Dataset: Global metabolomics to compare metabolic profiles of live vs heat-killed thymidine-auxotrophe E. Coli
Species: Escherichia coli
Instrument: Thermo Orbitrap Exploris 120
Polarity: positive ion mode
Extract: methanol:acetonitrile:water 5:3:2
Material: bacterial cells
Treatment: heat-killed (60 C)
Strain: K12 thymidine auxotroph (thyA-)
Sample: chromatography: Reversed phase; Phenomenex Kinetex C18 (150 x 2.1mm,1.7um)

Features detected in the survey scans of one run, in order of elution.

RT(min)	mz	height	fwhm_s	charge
0.25	159.969	4.1e5	2	-
0.25	90.507	4.0e5	6	-
0.25	176.972	3.7e5	1	-
0.25	68.994	1.1e5	4	-
0.27	101.012	4.1e4	2	-
0.27	184.986	3.5e5	8	-
0.28	186.981	1.3e5	31	-
0.28	77.999	1.8e5	6	-
0.28	303.884	8.5e4	26	-
0.29	81.521	7.7e5	5	-
0.29	112.520	5.0e4	2	-
0.29	113.964	7.0e5	25	-
0.29	78.999	4.8e4	29	-
0.30	102.034	4.2e5	7	-
0.30	118.086	1.4e5	33	-
0.30	112.018	4.8e5	5	-
0.30	99.531	2.7e5	14	-
0.30	101.509	1.1e5	30	-
0.30	181.996	8.7e4	14	-
0.30	101.012	4.2e4	2	-
0.31	111.522	1.2e5	32	-
0.31	102.509	3.7e4	22	-
0.32	68.994	9.7e4	6	-
0.32	159.969	3.9e5	4	1
0.32	112.520	4.8e4	2	-
0.32	185.985	3.9e4	4	-
0.33	90.507	3.8e5	1	-
0.33	99.531	2.8e5	2	-
0.33	149.956	9.0e4	22	-
0.33	119.528	7.1e4	29	-
0.33	70.013	3.0e5	25	-
0.33	219.019	7.7e4	26	-
0.34	101.012	5.0e4	2	-
0.35	81.521	7.2e5	7	-
0.36	90.507	4.0e5	2	-
0.36	118.528	1.8e5	4	-
0.36	159.965	5.7e4	28	-
0.36	176.972	4.0e5	2	-
0.37	130.967	1.6e5	27	-
0.37	115.076	4.1e4	6	-
0.38	141.114	6.5e5	20	-
0.38	184.986	2.9e5	4	-
0.38	156.966	1.0e5	27	-
0.38	109.515	4.1e4	22	-
0.39	112.018	4.8e5	12	-
0.39	148.977	1.7e5	22	-
0.39	259.894	3.7e4	23	-
0.39	282.910	5.5e4	25	-
0.39	101.012	3.8e4	3	-
0.40	102.034	4.2e5	2	-
0.40	159.969	3.8e5	8	1
0.40	184.986	2.9e5	2	-
0.42	185.985	3.8e4	4	-
0.42	77.999	1.9e5	3	-
0.42	155.003	7.9e4	26	-
0.42	227.983	3.6e4	24	-
0.43	131.974	1.7e5	3	-
0.43	112.520	3.9e4	2	-
0.45	184.986	2.8e5	2	-
0.45	101.012	4.6e4	4	-
0.45	141.959	8.4e5	7	-
0.46	182.985	8.8e5	16	-
0.46	102.034	4.3e5	4	-
0.46	176.972	4.3e5	6	-
0.46	254.949	3.6e4	23	-
0.47	68.994	9.7e4	4	-
0.47	112.520	5.6e4	2	-
0.47	241.884	3.5e4	25	-
0.47	201.008	4.2e5	16	-
0.47	158.003	2.8e5	17	-
0.47	131.974	1.7e5	4	-
0.47	181.996	6.8e4	9	-
0.47	146.961	5.3e4	23	-
0.48	77.999	1.7e5	4	-
0.48	68.994	7.7e4	2	-
0.48	98.510	4.3e4	3	-
0.48	186.956	6.0e5	9	-
0.49	128.951	1.3e5	27	-
0.50	242.035	3.6e4	26	-
0.50	112.520	3.7e4	5	-
0.51	204.967	9.9e4	26	-
0.52	154.990	3.5e5	5	-
0.53	97.515	3.0e5	13	-
0.53	87.004	2.8e5	20	-
0.53	118.528	1.9e5	10	-
0.53	148.977	1.7e5	5	-
0.53	181.996	5.5e4	1	-
0.53	77.999	1.9e5	4	-
0.53	68.994	8.0e4	4	-
0.53	236.939	5.3e4	28	-
0.54	90.507	3.7e5	2	-
0.54	91.505	1.3e5	8	-
0.54	140.996	5.2e4	28	-
0.54	143.959	5.1e4	31	-
0.54	100.011	5.3e5	2	-
0.54	176.972	4.0e5	3	-
0.54	184.986	3.1e5	5	-
0.54	200.972	2.8e5	32	-
0.54	111.519	2.0e5	2	-
0.54	91.006	1.4e5	2	-
0.54	185.983	9.8e4	2	-
0.54	144.957	3.9e4	2	-
0.54	157.989	3.8e4	2	-
0.55	82.537	7.4e5	14	-
0.55	81.521	7.9e5	8	-
0.56	141.959	6.9e5	1	-
0.56	102.034	4.3e5	6	-
0.56	90.507	3.5e5	1	-
0.56	73.532	1.5e5	14	-
0.56	100.014	9.7e4	2	-
0.56	181.996	7.5e4	2	-
0.56	112.520	4.6e4	1	-
0.57	133.097	8.3e5	1	1
0.57	147.113	6.0e5	1	1
0.57	188.176	3.0e5	2	1
0.57	116.071	2.4e5	1	-
0.57	295.150	1.5e5	1	-
0.57	115.087	9.4e4	4	-
0.57	130.086	8.6e4	1	-
0.57	212.041	1.4e5	2	-
0.57	155.079	1.1e5	2	-
0.57	191.077	9.9e4	2	-
0.57	516.998	8.7e4	1	-
0.57	348.015	7.4e4	2	-
0.57	442.870	6.9e4	2	-
0.57	381.023	6.9e4	2	-
0.57	584.986	6.9e4	1	-
0.57	169.095	6.2e4	2	-
0.57	327.052	5.6e4	1	-
0.57	280.028	5.6e4	2	-
0.57	416.003	4.2e4	1	-
0.57	696.847	3.8e4	1	-
0.57	765.837	3.7e4	2	-
0.57	395.039	3.6e4	1	-
0.58	668.870	8.7e5	1	-
0.58	378.900	8.6e5	1	-
0.58	446.888	8.3e5	1	1
0.58	736.858	7.4e5	1	1
0.58	514.875	6.1e5	1	1
0.58	804.845	5.2e5	1	1
0.58	650.850	4.8e5	1	1
0.58	310.913	4.7e5	1	-
0.58	718.838	4.6e5	1	-
0.58	600.883	4.5e5	1	-
0.58	582.863	4.5e5	1	-
0.58	710.851	4.5e5	1	-
0.58	872.832	3.9e5	1	-
0.58	744.845	3.7e5	1	-
0.58	778.838	3.6e5	1	-
0.58	786.825	3.3e5	1	-
0.58	676.857	3.0e5	1	-
0.58	812.832	3.0e5	1	-
0.58	642.863	2.8e5	1	-
0.58	880.819	2.6e5	1	-
0.58	846.825	2.6e5	1	-
0.58	177.061	2.5e5	2	-
0.58	854.813	2.5e5	1	-
0.58	372.882	2.4e5	2	-
0.58	974.814	2.2e5	1	-
0.58	737.359	2.1e5	1	-
0.58	940.820	2.0e5	1	-
0.58	922.800	1.9e5	1	-
0.58	508.857	1.9e5	2	-
0.58	914.813	1.8e5	1	-
0.58	771.353	1.8e5	1	2
0.58	70.542	1.8e5	1	-
0.58	703.365	1.8e5	1	-
0.58	805.347	1.5e5	1	-
0.58	669.372	1.5e5	1	-
0.58	78.096	1.5e5	1	-
0.58	313.036	1.5e5	2	-
0.58	948.807	1.4e5	1	-
0.58	576.844	1.4e5	1	-
0.58	752.831	1.4e5	1	-
0.58	608.868	1.3e5	1	-
0.58	635.378	1.3e5	1	-
0.58	820.819	1.2e5	1	-
0.58	306.895	1.2e5	2	-
0.58	601.384	1.2e5	1	-
0.58	873.334	1.2e5	1	-
0.58	85.651	1.1e5	1	-
0.58	245.048	1.1e5	2	-
0.58	745.346	1.1e5	1	-
0.58	492.884	1.0e5	1	-
0.58	839.340	1.0e5	1	-
0.58	779.340	1.0e5	1	-
0.58	677.358	1.0e5	1	-
0.58	644.832	9.9e4	2	-
0.58	356.909	9.6e4	2	-
0.58	711.352	9.3e4	1	-
0.58	424.897	8.8e4	2	-
0.58	712.819	8.5e4	2	-
0.58	420.885	7.7e4	2	-
0.58	374.882	7.6e4	2	-
0.58	449.011	7.6e4	2	-
0.58	93.205	7.1e4	1	-
0.58	813.333	7.0e4	1	-
0.58	780.807	7.0e4	1	-
0.58	624.848	7.0e4	2	-
0.58	488.873	7.0e4	2	-
0.58	692.835	6.8e4	1	-
0.58	907.328	6.7e4	1	-
0.58	441.189	6.6e4	2	-
0.58	560.872	6.3e4	2	-
0.58	308.890	6.1e4	2	-
0.58	621.842	6.0e4	1	-
0.58	553.854	6.0e4	2	-
0.58	741.835	5.9e4	1	-
0.58	184.889	5.8e4	2	-
0.58	272.944	5.5e4	2	-
0.58	365.193	5.5e4	2	-
0.58	652.974	5.3e4	1	-
0.58	411.867	5.1e4	1	-
0.58	848.795	4.8e4	1	-
0.58	828.809	4.6e4	1	-
0.58	731.843	4.6e4	1	-
0.58	479.854	4.5e4	2	-
0.58	916.782	4.4e4	1	-
0.58	122.058	4.2e4	2	-
0.58	320.863	4.1e4	2	-
0.58	764.834	4.0e4	1	-
0.58	193.131	4.0e4	2	-
0.58	305.245	3.9e4	2	-
0.58	720.961	3.6e4	1	-
0.58	189.160	3.5e4	2	-
0.58	304.894	4.3e5	2	-
0.58	174.938	2.8e5	1	-
0.58	253.910	2.6e5	2	-
0.58	288.922	2.3e5	2	-
0.58	440.869	2.1e5	2	-
0.58	156.042	2.1e5	2	-
0.58	425.215	1.9e5	2	1
0.58	225.915	1.8e5	2	-
0.58	140.068	1.7e5	2	-
0.58	106.951	1.6e5	1	-
0.58	220.935	1.6e5	2	-
0.58	236.907	1.6e5	2	-
0.58	684.844	1.3e5	1	-
0.58	275.892	1.3e5	2	-
0.58	349.892	1.2e5	2	-
0.58	258.899	9.6e4	1	-
0.58	281.905	8.3e4	2	-
0.58	462.862	7.6e4	1	-
0.58	556.860	7.1e4	2	-
0.58	301.075	7.0e4	2	-
0.58	389.884	7.0e4	2	-
0.58	238.907	6.8e4	2	-
0.58	760.822	6.7e4	1	-
0.58	417.880	6.6e4	2	-
0.58	277.910	6.5e4	2	-
0.58	352.898	6.5e4	2	-
0.58	394.874	5.9e4	1	-
0.58	160.968	5.8e4	1	-
0.58	628.860	5.5e4	2	-
0.58	361.890	5.5e4	2	-
0.58	510.857	5.4e4	2	-
0.58	152.947	5.4e4	2	-
0.58	317.903	5.3e4	2	-
0.58	485.867	5.2e4	1	-
0.58	196.961	5.0e4	2	-
0.58	129.052	4.8e4	3	-
0.58	697.850	4.8e4	1	-
0.58	578.845	4.7e4	1	-
0.58	252.876	4.7e4	2	-
0.58	413.885	4.4e4	1	-
0.58	809.823	4.3e4	1	-
0.58	236.757	3.9e4	2	-
0.58	540.890	3.7e4	1	-
0.58	646.833	3.6e4	1	-
0.58	457.872	3.5e4	2	-
0.59	125.986	1.6e5	4	-
0.59	85.084	1.2e5	1	-
0.59	74.096	9.9e4	1	-
0.59	80.049	8.7e4	2	-
0.59	69.045	6.9e4	2	-
0.59	175.119	6.9e4	3	-
0.59	173.078	6.1e4	3	-
0.59	106.086	5.8e4	1	-
0.59	162.907	5.2e4	2	-
0.59	185.115	5.0e4	3	-
0.59	168.919	4.7e4	2	-
0.59	209.946	4.5e4	2	-
0.59	150.014	6.4e5	1	-
0.59	285.989	3.8e5	1	-
0.59	150.113	3.5e5	2	-
0.59	159.969	2.4e5	2	-
0.59	255.978	1.6e5	1	-
0.59	353.976	1.4e5	1	-
0.59	120.003	1.2e5	1	-
0.59	76.039	1.0e5	1	-
0.59	165.988	6.3e4	1	-
0.59	128.068	5.1e4	1	-
0.59	82.065	3.6e4	9	-
0.60	158.962	9.2e5	2	-
0.60	99.512	8.2e5	2	-
0.60	164.128	3.2e5	1	-
0.60	104.107	2.9e5	1	-
0.60	134.118	2.2e5	1	-
0.60	216.923	2.1e5	2	-
0.60	88.039	8.7e4	2	-
0.60	218.920	6.8e4	2	-
0.60	133.061	6.5e4	1	-
0.60	134.045	6.6e5	1	-
0.60	90.055	3.0e5	1	-
0.60	178.009	2.0e5	1	-
0.60	203.150	1.3e5	1	-
0.60	268.103	6.7e4	1	-
0.60	90.008	5.6e4	2	-
0.60	137.069	5.4e4	1	-
0.60	220.082	5.2e4	1	-
0.60	207.973	4.6e4	1	-
0.60	116.034	4.5e4	1	-
0.60	199.991	4.4e4	1	-
0.60	275.960	3.9e4	1	-
0.61	164.930	5.2e5	1	-
0.61	120.066	4.8e5	1	1
0.61	148.060	3.7e5	1	1
0.61	164.029	1.1e5	2	-
0.61	176.103	8.1e4	1	-
0.61	162.112	7.4e4	1	-
0.61	192.024	6.8e4	1	-
0.61	372.738	6.8e4	1	-
0.61	102.055	5.8e4	1	-
0.61	206.894	5.6e4	2	-
0.61	257.949	5.2e4	1	-
0.61	274.140	4.1e4	1	-
0.61	130.050	4.0e4	1	-
0.61	269.973	3.8e4	1	-
0.61	214.006	3.5e4	1	-
0.61	98.984	6.0e5	1	-
0.61	118.086	2.6e5	2	-
0.61	80.948	2.1e5	2	-
0.61	256.821	1.7e5	1	-
0.61	222.889	1.7e5	2	-
0.61	254.824	1.4e5	1	-
0.61	138.907	9.5e4	2	-
0.61	314.779	9.0e4	1	-
0.61	280.847	8.9e4	2	-
0.61	198.862	8.2e4	2	-
0.61	258.818	7.8e4	2	-
0.61	196.865	7.8e4	1	-
0.61	180.904	6.9e4	2	-
0.61	166.053	6.8e4	1	-
0.61	82.945	6.8e4	2	-
0.61	140.904	6.7e4	1	-
0.61	316.776	5.9e4	1	-
0.61	224.886	5.8e4	2	-
0.61	282.844	5.8e4	2	-
0.61	374.735	5.7e4	1	-
0.61	312.782	5.1e4	1	-
0.61	258.865	4.4e4	2	-
0.61	114.066	4.2e4	1	-
0.61	338.806	4.2e4	2	-
0.61	340.803	4.1e4	2	-
0.61	380.941	3.8e4	1	-
0.61	430.697	3.8e4	1	-
0.61	96.922	3.6e4	1	-
0.62	142.948	3.9e5	2	-
0.62	183.086	3.5e5	1	1
0.62	263.027	1.5e5	1	-
0.62	221.042	1.4e5	1	-
0.62	325.027	9.6e4	1	-
0.62	165.076	9.3e4	1	-
0.62	129.055	5.7e4	1	-
0.62	265.024	5.0e4	1	-
0.62	147.065	4.1e4	1	-
0.62	382.986	3.6e4	1	-
0.62	203.053	1.4e5	2	-
0.62	350.012	1.4e5	1	-
0.62	132.077	6.0e4	1	-
0.62	342.847	3.7e4	2	-
0.62	306.049	8.4e5	2	1
0.62	328.031	3.3e5	1	1
0.62	365.105	8.5e4	1	-
0.63	262.907	1.2e5	3	-
0.63	189.073	6.8e4	2	-
0.63	117.074	4.9e4	1	-
0.63	332.562	4.3e4	1	-
0.63	173.092	3.9e4	1	-
0.64	99.512	7.0e5	1	-
0.64	267.109	5.1e4	1	-
0.64	219.134	6.9e4	1	-
0.64	238.928	6.0e4	5	-
0.64	348.070	5.1e4	2	-
0.65	139.050	6.1e5	2	-
0.65	136.062	2.0e5	1	-
0.65	300.847	6.0e4	1	-
0.65	536.596	4.5e4	1	-
0.65	233.520	3.8e4	1	-
0.66	346.055	9.2e5	1	1
0.66	182.081	7.3e5	1	-
0.66	118.086	6.8e5	2	1
0.66	121.040	3.2e5	1	-
0.66	307.033	2.2e5	1	1
0.66	102.128	2.0e5	1	-
0.66	194.118	1.9e5	1	-
0.66	352.042	1.7e5	1	1
0.66	368.037	1.4e5	1	-
0.66	384.537	1.3e5	1	3
0.66	329.015	1.3e5	2	1
